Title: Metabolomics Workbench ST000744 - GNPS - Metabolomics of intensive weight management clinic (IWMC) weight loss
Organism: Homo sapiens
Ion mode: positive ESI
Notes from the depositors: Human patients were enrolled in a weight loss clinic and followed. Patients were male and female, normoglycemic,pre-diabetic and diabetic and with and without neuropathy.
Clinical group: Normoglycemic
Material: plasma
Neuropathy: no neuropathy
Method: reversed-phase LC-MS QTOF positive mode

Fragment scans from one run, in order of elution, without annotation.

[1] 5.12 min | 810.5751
strong (>30%): 752.5207 810.5804
medium (5-30%): 184.0731
weak (<5%): 750.4536 792.6075

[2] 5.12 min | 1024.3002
strong (>30%): 675.5352 698.5252 1024.2889
medium (5-30%): 184.0681 514.4612 638.4588 675.5723 676.5182 676.5364 676.5551 697.5024 697.5314 697.5590 1005.6783

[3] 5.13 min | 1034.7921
strong (>30%): 697.5229 1034.7924
medium (5-30%): 514.4536 638.4544 698.5250
weak (<5%): 515.4614 639.4557 644.2946 695.3123 1031.4755

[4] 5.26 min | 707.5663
strong (>30%): 707.5641
medium (5-30%): 524.5020 648.4954
weak (<5%): 429.2316 494.4919 500.4855 518.4868 518.5193

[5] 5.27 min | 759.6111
strong (>30%): 701.5590
medium (5-30%): 184.0729 759.6097

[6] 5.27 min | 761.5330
strong (>30%): 703.5638
medium (5-30%): 184.0729 219.1729 702.5580 723.5416 731.5256 761.5425
weak (<5%): 185.0766 632.3378 688.3885 744.4431

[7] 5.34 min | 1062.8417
strong (>30%): 699.5377 701.5479 723.5360 724.5375 1062.8513
medium (5-30%): 184.0692 664.4667 700.5735 701.5775 723.5670 725.5534 1004.5911 1004.6386 1004.6724

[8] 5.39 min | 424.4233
strong (>30%): 59.0626 364.2589 424.4259
medium (5-30%): 222.0216 239.1427 239.1644 323.2160 341.3111 364.7496 406.3852 407.3409 407.4016
weak (<5%): 97.1018 162.9419

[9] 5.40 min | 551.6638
strong (>30%): 551.6642
medium (5-30%): 59.0624
weak (<5%): 89.0586

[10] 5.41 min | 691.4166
strong (>30%): 184.0736 185.0765 413.2657
medium (5-30%): 186.0779 301.1410 673.5489

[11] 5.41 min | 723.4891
strong (>30%): 540.4746 664.4640

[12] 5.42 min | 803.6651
strong (>30%): 413.2683 620.4700 744.4769 803.6601
medium (5-30%): 184.0734 598.4764
weak (<5%): 301.1416 619.4645 619.4858 743.4645 743.4948 780.5744

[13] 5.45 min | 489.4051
strong (>30%): 489.4013
medium (5-30%): 59.0608 99.0955 317.0935 364.3444 377.0961 429.3525
weak (<5%): 247.2453 301.1227 471.3647

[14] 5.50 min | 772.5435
strong (>30%): 772.5491
medium (5-30%): 184.0724 712.5405
weak (<5%): 496.3486 653.4673 711.5349 714.5215 754.5391

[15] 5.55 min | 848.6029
strong (>30%): 830.6003 848.6000
medium (5-30%): 184.0725 250.2534 506.4942 730.5348
weak (<5%): 488.4833 524.5041 552.3333 686.5620 731.5142 731.5402 771.5198 789.5091

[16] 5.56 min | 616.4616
strong (>30%): 557.3931 616.4680
weak (<5%): 104.1067 557.1539 557.1785 557.4236 575.3159

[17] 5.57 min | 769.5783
strong (>30%): 769.5710
medium (5-30%): 184.0741 710.4214
weak (<5%): 162.9547 310.3134 585.4330 586.4249 586.5009 586.5204 709.3944 709.4252 710.5341 711.5363 752.5057

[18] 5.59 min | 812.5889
strong (>30%): 754.5343 812.5775
medium (5-30%): 184.0723
weak (<5%): 752.5160

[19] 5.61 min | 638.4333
strong (>30%): 621.3071 638.4306
medium (5-30%): 88.1128 453.1236 509.1826 565.2454
weak (<5%): 223.0496 279.1087 297.1252 335.1807

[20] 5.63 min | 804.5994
strong (>30%): 184.0732 219.1745 220.1776 221.1808 787.5352
medium (5-30%): 222.1836
weak (<5%): 621.4784 731.4725 745.4672

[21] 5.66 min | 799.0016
strong (>30%): 149.0230 184.0730 391.2844
medium (5-30%): 167.0308 279.1585 391.3034 392.2810 476.3138 614.5112 738.5859 739.4316 740.4989 794.4938 799.0103

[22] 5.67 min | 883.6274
strong (>30%): 883.6259
medium (5-30%): 100.1133 823.5153
weak (<5%): 83.0869 184.0724 516.2842 665.3096 720.4322 725.5576 756.5666 778.5402 782.5419 823.5653 825.5687

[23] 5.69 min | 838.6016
strong (>30%): 780.5533
medium (5-30%): 184.0733 838.6028

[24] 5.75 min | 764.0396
strong (>30%): 705.5836 725.5566 764.0500
medium (5-30%): 184.0728 542.4861 619.4675 666.4828 726.5598 743.4639
weak (<5%): 619.4463 619.4923 623.5023 704.5770 734.0421

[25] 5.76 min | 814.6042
strong (>30%): 756.5523
medium (5-30%): 184.0731
weak (<5%): 631.4700 755.4637

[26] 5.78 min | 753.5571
strong (>30%): 184.0733 703.5728 704.5759 725.5541 726.5590
medium (5-30%): 542.4951 543.4955 619.4664 620.4780 666.4849 667.5005 727.5687 743.4623 744.4614

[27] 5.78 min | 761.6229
strong (>30%): 703.5748
medium (5-30%): 184.0731 761.6187

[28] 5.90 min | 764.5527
strong (>30%): 706.5383
medium (5-30%): 184.0723
weak (<5%): 623.5002

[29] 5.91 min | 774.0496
strong (>30%): 774.0468
medium (5-30%): 184.0760 707.4484 720.4778 744.5603 745.5620 766.5388 767.5352
weak (<5%): 146.9796 504.3544 715.4594 716.5659 756.5608 766.5006

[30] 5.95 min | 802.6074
strong (>30%): 619.4694 743.4620 744.5553
medium (5-30%): 184.0728 219.1746
weak (<5%): 146.9813 220.1784 597.4874

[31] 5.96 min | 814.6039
strong (>30%): 756.5544
medium (5-30%): 184.0727 629.5403

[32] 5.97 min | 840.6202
strong (>30%): 782.5698 840.6146
medium (5-30%): 184.0732

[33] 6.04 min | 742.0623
strong (>30%): 184.0737 600.5067 601.5129 732.5577 733.5648 734.5621
medium (5-30%): 568.5111 599.5092 601.5482 692.4834 692.5012 724.5810 728.5748 729.6198

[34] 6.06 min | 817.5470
strong (>30%): 806.5709
medium (5-30%): 184.0734 645.4872 769.4778 807.5733
weak (<5%): 550.3295 808.5818 809.5743 810.5840

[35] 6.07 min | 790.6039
strong (>30%): 732.5515
medium (5-30%): 184.0736
weak (<5%): 649.5209

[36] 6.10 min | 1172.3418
strong (>30%): 732.5548 806.5677 1172.3267
medium (5-30%): 184.0727 733.5369 733.5517 807.5530 807.5880 828.5814
weak (<5%): 729.5668 754.5273 772.5737 804.5575 829.5229

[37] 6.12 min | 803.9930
strong (>30%): 184.0729 621.4863 745.4754 782.5685 783.5731 784.5754
medium (5-30%): 185.0771
weak (<5%): 124.9993 599.5103 758.5756

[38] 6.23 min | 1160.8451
strong (>30%): 758.5665 759.5753 780.5509 781.5553 804.5440 805.5517 1160.8361
medium (5-30%): 184.0729 597.4880 721.4828 782.5590 782.5863 783.5681 806.5420

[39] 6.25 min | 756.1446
strong (>30%): 184.0728
medium (5-30%): 185.0776

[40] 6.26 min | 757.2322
strong (>30%): 184.0734
medium (5-30%): 185.0773
weak (<5%): 186.0808 496.3556 575.5011 733.5416 739.5983 755.5323

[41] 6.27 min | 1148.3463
strong (>30%): 758.5688 780.5448
medium (5-30%): 721.4755 759.5786 781.5549 1148.3325
weak (<5%): 184.0730 597.4806

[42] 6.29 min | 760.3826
strong (>30%): 184.0733 185.0761
medium (5-30%): 186.0781 758.1481
weak (<5%): 125.0002

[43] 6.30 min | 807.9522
strong (>30%): 184.0731
medium (5-30%): 806.0010
weak (<5%): 125.0003 624.5026 748.4953

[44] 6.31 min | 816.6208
strong (>30%): 758.5685
medium (5-30%): 184.0729
weak (<5%): 808.5818

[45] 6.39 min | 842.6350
strong (>30%): 784.5832
medium (5-30%): 184.0732 842.6338

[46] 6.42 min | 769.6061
strong (>30%): 580.5377
medium (5-30%): 184.0736 579.5359 628.5266 752.5512

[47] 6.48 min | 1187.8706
strong (>30%): 784.5813 806.5626 807.5762 1187.8610
medium (5-30%): 184.0738 747.4847 753.5894 766.5615 772.6055 785.5767 785.6055 806.5860 808.5637
weak (<5%): 773.5825

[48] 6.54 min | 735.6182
strong (>30%): 184.0727 185.0758
medium (5-30%): 125.0000 733.2249
weak (<5%): 86.0978 497.3436

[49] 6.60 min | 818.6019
strong (>30%): 760.5855 818.6060
medium (5-30%): 184.0739
weak (<5%): 815.9977

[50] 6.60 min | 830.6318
strong (>30%): 772.5853
medium (5-30%): 184.0735 647.4974 771.4895

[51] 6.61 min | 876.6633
strong (>30%): 761.5870 818.6039
medium (5-30%): 184.0727 577.5300 603.5512 760.5651 760.5889
weak (<5%): 577.4967 734.5500 735.4907 778.6716 818.6669

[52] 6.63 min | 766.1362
strong (>30%): 625.5165
medium (5-30%): 184.0732
weak (<5%): 341.3046 707.4995 760.5845

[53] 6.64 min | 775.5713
strong (>30%): 385.2720 386.2768 390.2751 391.2804 634.5261
medium (5-30%): 184.0743 509.2867 757.5328
weak (<5%): 508.2861 633.5248 760.5675

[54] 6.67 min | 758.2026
strong (>30%): 184.0735
medium (5-30%): 185.0763
weak (<5%): 125.0000 740.6127 756.1988

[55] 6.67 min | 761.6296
strong (>30%): 184.0724 185.0748
medium (5-30%): 125.0001 184.8564 184.9613 497.3423 759.1583
weak (<5%): 86.0980 496.3387 505.3473 578.5216

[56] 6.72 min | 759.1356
strong (>30%): 184.0733
medium (5-30%): 185.0763
weak (<5%): 124.9997 186.0779 757.1550

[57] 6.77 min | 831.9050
strong (>30%): 184.0744 649.5174 773.5134 810.6033 811.6021
medium (5-30%): 627.5374 648.5688 772.5675 812.6080
weak (<5%): 146.9811 341.3022 638.4596 648.5363 829.9475

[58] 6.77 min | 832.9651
strong (>30%): 649.5162 773.5110
medium (5-30%): 627.5350 650.5195 774.5134
weak (<5%): 146.9827 184.0736 489.2397

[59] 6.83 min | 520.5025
strong (>30%): 264.2697 520.5096
medium (5-30%): 236.2393 252.2708 282.2797 490.5015 502.4920
weak (<5%): 254.2445 443.2734 502.4725 502.5390

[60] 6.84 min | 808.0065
strong (>30%): 184.0735 625.5164 749.5103 786.5946 787.6023 788.6059
medium (5-30%): 146.9830 185.0795 603.5297 805.9879
weak (<5%): 186.0797 465.2357 502.3349

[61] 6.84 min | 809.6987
strong (>30%): 184.0741
medium (5-30%): 626.5189 750.5125 786.5986
weak (<5%): 125.0007 604.5379 625.5142 791.6411 807.0648

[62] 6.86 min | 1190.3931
strong (>30%): 786.5974 808.5737
medium (5-30%): 749.5020 787.6024 809.5817 1190.3816
weak (<5%): 184.0734 787.6422

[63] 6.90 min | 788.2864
strong (>30%): 184.0726 185.0755
medium (5-30%): 124.9999 186.0774 786.0890
weak (<5%): 86.0978

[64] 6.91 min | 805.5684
strong (>30%): 805.5714
medium (5-30%): 184.0716 502.3272 506.3589
weak (<5%): 185.0751 504.3227 603.5411 622.5374 663.4375 663.9369 746.5147 765.4772 786.5924 788.6199

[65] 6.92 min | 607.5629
strong (>30%): 607.5655
medium (5-30%): 285.2417 286.2471 572.4715 590.4883
weak (<5%): 211.2111 253.2543 288.2420 313.2741 314.2795 337.2733 338.2800 340.2924 362.2823

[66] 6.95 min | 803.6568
strong (>30%): 803.6529
medium (5-30%): 184.0728 745.5897
weak (<5%): 185.0763 413.2624 437.3106 451.3274 465.3425 603.5386 743.5800 744.5834 774.6038 785.6504 796.5793

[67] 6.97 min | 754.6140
strong (>30%): 613.5465 736.6011
medium (5-30%): 262.2509 264.2740 363.2946 364.2908 391.2759 392.2758 574.5508 574.5740 603.5387 736.6392 737.5755 744.6069

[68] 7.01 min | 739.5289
strong (>30%): 361.2704 362.2748 378.2758 379.2802 598.5200
medium (5-30%): 119.0836 204.1754 293.2897 392.2995 484.2853 485.2850 597.5032 598.5507 721.5220

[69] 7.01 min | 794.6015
strong (>30%): 653.5513 794.5942
medium (5-30%): 184.0737

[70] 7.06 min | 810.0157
strong (>30%): 184.0733
weak (<5%): 124.9997 808.0151

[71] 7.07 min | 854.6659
strong (>30%): 796.6157
medium (5-30%): 184.0734
weak (<5%): 576.5350 795.6003

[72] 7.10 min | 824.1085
strong (>30%): 184.0733
medium (5-30%): 185.0768 812.6144
weak (<5%): 124.9988 776.5120 813.6299 821.9764

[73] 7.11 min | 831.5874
strong (>30%): 184.0740 773.6194 831.5839
medium (5-30%): 185.0747 506.3574 535.5527 553.5589 648.5452 746.6017 772.5839 773.6653 829.0156
weak (<5%): 467.3439 467.3710

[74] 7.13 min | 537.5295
strong (>30%): 537.5349
medium (5-30%): 265.2736 266.2716 267.2762 281.2968 282.2818 299.3068
weak (<5%): 253.2712 264.2654 264.2787 283.2864 507.5224 519.5095 519.5434

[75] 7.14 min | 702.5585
strong (>30%): 339.2887 364.2593 561.5220
medium (5-30%): 311.2591 313.2741 390.2800 462.2938
weak (<5%): 266.2865 279.2678 392.2925 436.2867 684.5280 700.2902

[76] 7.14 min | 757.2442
strong (>30%): 184.0723
medium (5-30%): 185.0730 615.5571 616.5519 616.5870 698.5237

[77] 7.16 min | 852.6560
strong (>30%): 794.6004
medium (5-30%): 184.0727 574.5118 765.6020
weak (<5%): 574.5372

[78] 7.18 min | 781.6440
strong (>30%): 598.5538 722.5443
weak (<5%): 184.0729 640.5690

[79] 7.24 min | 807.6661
strong (>30%): 624.5669 748.5603
medium (5-30%): 579.5325 720.5520
weak (<5%): 184.0722 788.6122 805.0569

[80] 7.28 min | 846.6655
strong (>30%): 788.6159
medium (5-30%): 184.0737

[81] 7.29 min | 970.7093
strong (>30%): 628.5983 952.7033 970.7128
medium (5-30%): 264.2719 610.5901 646.6114
weak (<5%): 262.2506 282.2791 790.6580

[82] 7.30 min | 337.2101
strong (>30%): 59.0634
weak (<5%): 279.0933

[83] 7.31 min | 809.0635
strong (>30%): 184.0727 625.5727 749.5641 750.5751
medium (5-30%): 580.5344 624.5693 626.5714 748.5555
weak (<5%): 185.0805 626.5264 627.5275 750.5140 751.5184 784.5705

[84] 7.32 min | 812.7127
strong (>30%): 184.0734 185.0764
medium (5-30%): 125.0008 794.6601 810.0721
weak (<5%): 86.0981

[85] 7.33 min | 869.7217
strong (>30%): 811.6677
medium (5-30%): 184.0733 869.7169

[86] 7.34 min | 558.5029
strong (>30%): 285.2416 313.2743 523.4724 558.5092
medium (5-30%): 541.4842

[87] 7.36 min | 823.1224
strong (>30%): 184.0736
medium (5-30%): 185.0745
weak (<5%): 124.9999 763.5613 764.5419 764.5789 764.6144 775.5856 810.5988 811.5880 811.6547 821.0311 823.1236

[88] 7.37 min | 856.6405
strong (>30%): 798.6263 856.6410
medium (5-30%): 184.0722
weak (<5%): 673.5204 796.6412 797.5032 797.6196 853.9030

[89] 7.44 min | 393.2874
strong (>30%): 149.0231 150.0273 151.0289 393.2921
medium (5-30%): 71.0875 121.0295 167.0340 168.0372 279.1695 280.1615
weak (<5%): 57.0739 169.0353 263.1437 281.1585

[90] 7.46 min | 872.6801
strong (>30%): 814.6323
medium (5-30%): 184.0729

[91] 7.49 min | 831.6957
strong (>30%): 831.6846
medium (5-30%): 184.0733 773.6503
weak (<5%): 185.0756 813.6699
